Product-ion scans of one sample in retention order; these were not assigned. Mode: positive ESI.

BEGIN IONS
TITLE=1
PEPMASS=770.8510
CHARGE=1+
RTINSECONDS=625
90.9772 37
158.9642 46
226.9516 100
294.9393 3
362.9263 20
430.9141 11
END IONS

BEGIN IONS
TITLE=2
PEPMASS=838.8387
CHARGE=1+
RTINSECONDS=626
90.9773 29
158.9643 43
226.9517 100
294.9399 3
362.9265 21
430.9143 17
END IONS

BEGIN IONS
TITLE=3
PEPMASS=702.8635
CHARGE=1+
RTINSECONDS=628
90.9773 38
158.9643 52
226.9517 100
294.9383 4
362.9265 17
430.9135 5
END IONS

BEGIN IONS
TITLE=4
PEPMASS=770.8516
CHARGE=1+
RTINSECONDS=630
90.9773 35
158.9643 44
226.9517 100
294.9394 3
362.9265 19
430.9143 8
END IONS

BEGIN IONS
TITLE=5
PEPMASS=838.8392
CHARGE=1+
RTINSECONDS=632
90.9772 31
158.9643 44
226.9517 100
294.9387 5
362.9267 21
430.9142 17
498.9001 2
END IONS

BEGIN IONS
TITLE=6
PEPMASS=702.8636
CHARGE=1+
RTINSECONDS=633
90.9772 36
158.9643 48
226.9517 100
294.9393 5
362.9264 17
430.9151 5
END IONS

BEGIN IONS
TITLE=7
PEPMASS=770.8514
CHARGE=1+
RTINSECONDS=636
90.9772 35
158.9642 47
226.9517 100
294.9395 3
362.9265 19
430.9144 8
END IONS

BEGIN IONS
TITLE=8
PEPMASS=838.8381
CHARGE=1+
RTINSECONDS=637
90.9772 28
158.9642 40
226.9517 100
294.9406 3
362.9267 20
430.9139 16
END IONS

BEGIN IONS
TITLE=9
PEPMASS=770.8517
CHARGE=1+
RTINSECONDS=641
90.9773 40
158.9643 50
226.9517 100
294.9392 4
362.9262 19
430.9149 10
END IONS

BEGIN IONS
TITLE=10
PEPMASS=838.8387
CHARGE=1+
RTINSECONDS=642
90.9773 27
158.9643 48
226.9517 100
294.9402 4
362.9259 21
430.9136 17
END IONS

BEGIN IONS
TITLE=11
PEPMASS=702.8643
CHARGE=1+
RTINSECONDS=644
90.9773 36
158.9644 51
226.9518 100
294.9389 4
362.9267 15
430.9146 4
END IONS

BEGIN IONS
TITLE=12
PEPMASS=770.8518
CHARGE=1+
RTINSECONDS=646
90.9773 34
158.9643 50
226.9518 100
294.9392 3
362.9265 18
430.9159 7
END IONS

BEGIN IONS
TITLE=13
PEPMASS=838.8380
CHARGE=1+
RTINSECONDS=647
90.9773 30
158.9643 44
226.9517 100
294.9388 5
362.9268 23
430.9137 17
END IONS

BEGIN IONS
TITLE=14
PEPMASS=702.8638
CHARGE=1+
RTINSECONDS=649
90.9773 42
91.0580 2
158.9643 51
226.9517 100
285.0095 2
294.9394 4
362.9269 19
430.9138 5
END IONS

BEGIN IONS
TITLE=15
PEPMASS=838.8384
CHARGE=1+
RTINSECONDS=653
90.9772 26
158.9643 41
226.9517 100
294.9387 4
362.9269 22
430.9138 15
END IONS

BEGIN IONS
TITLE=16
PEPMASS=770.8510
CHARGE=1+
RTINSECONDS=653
90.9772 36
158.9643 45
226.9517 100
294.9399 5
362.9265 20
430.9141 8
END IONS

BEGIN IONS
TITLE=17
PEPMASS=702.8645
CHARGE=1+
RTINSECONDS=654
90.9772 37
158.9643 46
226.9517 100
294.9388 4
362.9265 18
430.9145 6
END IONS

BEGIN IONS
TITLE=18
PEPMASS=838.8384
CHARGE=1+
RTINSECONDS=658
90.9772 30
158.9642 48
226.9518 100
294.9400 4
362.9262 22
430.9138 17
498.8987 2
END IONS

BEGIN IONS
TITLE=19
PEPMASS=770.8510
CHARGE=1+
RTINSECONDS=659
90.9772 35
158.9643 45
226.9517 100
294.9388 3
362.9267 19
430.9139 9
END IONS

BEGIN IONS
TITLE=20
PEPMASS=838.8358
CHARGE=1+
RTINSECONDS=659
90.9772 29
158.9642 44
226.9517 100
294.9414 3
309.7721 2
362.9269 21
430.9137 19
END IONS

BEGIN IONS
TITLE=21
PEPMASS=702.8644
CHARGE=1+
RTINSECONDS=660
90.9772 37
158.9643 52
226.9517 100
294.9388 5
362.9265 18
430.9147 5
END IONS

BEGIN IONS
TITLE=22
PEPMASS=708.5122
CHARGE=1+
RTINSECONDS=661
87.8714 3
118.9865 3
143.8263 3
155.8351 3
221.0151 3
294.1309 3
327.0781 9
383.1393 28
384.1475 4
439.2046 52
495.2657 100
496.2659 5
497.2714 3
517.5505 4
534.3868 4
551.3292 49
607.3928 54
618.5680 4
663.4561 51
END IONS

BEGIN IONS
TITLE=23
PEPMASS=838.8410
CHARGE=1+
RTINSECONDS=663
90.9773 32
158.9642 49
226.9517 100
294.9395 3
362.9268 25
430.9153 14
710.3488 2
END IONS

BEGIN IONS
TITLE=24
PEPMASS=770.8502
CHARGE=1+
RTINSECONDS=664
90.9773 41
158.9643 47
226.9517 100
294.9400 6
362.9261 19
430.9138 9
END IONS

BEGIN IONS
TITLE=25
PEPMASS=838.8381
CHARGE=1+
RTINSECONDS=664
90.9772 30
158.9643 42
226.9517 100
294.9388 5
309.7545 2
362.9262 21
430.9146 14
638.4892 2
791.8038 2
END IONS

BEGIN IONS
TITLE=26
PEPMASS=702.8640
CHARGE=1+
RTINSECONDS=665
90.9772 39
158.9642 56
226.9516 100
294.9384 4
362.9264 17
430.9121 4
END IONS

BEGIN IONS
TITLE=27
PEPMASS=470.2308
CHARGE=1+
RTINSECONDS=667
128.8383 2
157.0261 25
198.9008 2
221.2022 2
235.0999 2
336.1935 29
470.2310 100
END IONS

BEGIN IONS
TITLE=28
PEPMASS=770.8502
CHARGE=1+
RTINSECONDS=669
90.9772 38
158.9643 47
226.9517 100
294.9398 3
362.9267 16
430.9148 9
END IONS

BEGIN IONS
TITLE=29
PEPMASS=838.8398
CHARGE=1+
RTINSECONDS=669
90.9772 27
158.9642 44
226.9516 100
294.9404 4
309.7275 3
362.9262 22
430.9135 17
498.9015 3
END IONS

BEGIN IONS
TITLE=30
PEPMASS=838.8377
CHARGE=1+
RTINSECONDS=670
90.9772 28
158.9642 42
226.9517 100
294.9409 3
362.9265 24
430.9149 15
END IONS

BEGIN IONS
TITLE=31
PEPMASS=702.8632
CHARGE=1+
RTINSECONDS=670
90.9772 40
158.9642 50
226.9516 100
294.9391 5
362.9271 16
430.9155 4
END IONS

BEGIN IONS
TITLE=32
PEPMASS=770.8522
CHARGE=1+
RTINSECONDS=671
90.9772 38
158.9642 47
226.9516 100
294.9398 4
362.9263 19
430.9141 10
END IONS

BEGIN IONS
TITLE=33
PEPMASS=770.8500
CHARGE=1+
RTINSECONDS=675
90.9772 35
158.9642 45
226.9516 100
294.9396 4
362.9267 19
430.9150 9
END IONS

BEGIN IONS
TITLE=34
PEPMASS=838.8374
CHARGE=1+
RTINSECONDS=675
90.9773 32
158.9643 49
226.9518 100
294.9394 4
362.9267 21
430.9139 17
END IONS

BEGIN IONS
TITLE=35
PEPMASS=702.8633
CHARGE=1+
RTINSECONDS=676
90.9772 39
158.9642 49
226.9517 100
294.9381 4
362.9267 16
430.9149 4
END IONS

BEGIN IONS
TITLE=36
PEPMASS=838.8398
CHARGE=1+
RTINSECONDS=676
90.9772 26
158.9641 46
226.9516 100
294.9375 6
362.9267 21
430.9137 15
END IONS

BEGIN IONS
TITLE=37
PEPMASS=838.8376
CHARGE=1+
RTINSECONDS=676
90.9772 30
158.9642 46
226.9517 100
294.9390 4
362.9261 24
430.9134 17
END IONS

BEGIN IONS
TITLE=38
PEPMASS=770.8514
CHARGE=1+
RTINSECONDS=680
90.9772 37
158.9642 47
226.9516 100
294.9396 4
362.9268 18
430.9130 9
END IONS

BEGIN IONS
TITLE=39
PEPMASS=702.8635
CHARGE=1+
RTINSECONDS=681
90.9772 40
158.9643 51
226.9516 100
294.9385 5
362.9264 17
430.9143 4
END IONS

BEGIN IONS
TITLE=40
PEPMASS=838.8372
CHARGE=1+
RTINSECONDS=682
90.9772 26
158.9643 39
226.9517 100
294.9392 3
362.9264 22
430.9142 16
END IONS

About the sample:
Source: Stachytarpheta cayennensis
Instrument: Q Exactive
Sample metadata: method: C18 reverse phase, positive mode, Q Exactive; latitude and longitude as deposited: 21.64 N, 158.07 W; extract: methanol-water (4:1); material: plant
Data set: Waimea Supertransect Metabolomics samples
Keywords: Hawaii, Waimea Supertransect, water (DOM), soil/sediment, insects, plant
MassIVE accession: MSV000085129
